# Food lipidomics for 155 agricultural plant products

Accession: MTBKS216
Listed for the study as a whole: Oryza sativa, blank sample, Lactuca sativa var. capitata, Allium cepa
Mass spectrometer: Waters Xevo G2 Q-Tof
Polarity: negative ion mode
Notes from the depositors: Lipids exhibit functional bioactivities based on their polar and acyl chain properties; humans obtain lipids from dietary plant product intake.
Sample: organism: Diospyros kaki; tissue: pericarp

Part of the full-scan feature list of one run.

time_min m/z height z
14.38 100.932 4.5e2 -
14.38 187.864 4.0e2 -
14.38 320.715 2.9e2 -
14.38 137.008 2.5e2 -
14.38 295.049 1.4e2 -
14.38 195.810 3.7e2 -
14.39 182.919 2.1e2 -
14.39 206.976 1.3e2 -
14.40 318.726 2.0e2 -
14.40 322.712 3.3e2 -
14.41 261.893 4.8e2 -
14.41 106.039 1.4e2 -
14.41 252.994 2.2e2 -
14.41 132.869 2.0e2 -
14.42 195.815 3.0e2 -
14.42 205.920 1.2e2 -
14.43 341.048 1.8e2 -
14.43 134.985 1.5e2 -
14.43 255.828 1.4e2 -
14.43 182.956 1.1e2 -
14.43 100.936 5.0e2 -
14.43 197.812 1.9e2 -
14.44 199.806 2.0e2 -
14.44 324.719 1.9e2 -
14.44 303.937 1.7e2 -
14.45 182.916 1.1e2 -
14.45 132.866 2.6e2 -
14.45 144.882 2.6e2 -
14.45 168.890 1.5e2 -
14.46 206.967 1.7e2 -
14.46 142.882 1.4e2 -
14.46 189.862 1.6e2 -
14.47 131.036 2.3e2 -
14.47 255.824 1.8e2 -
14.47 245.895 1.5e2 -
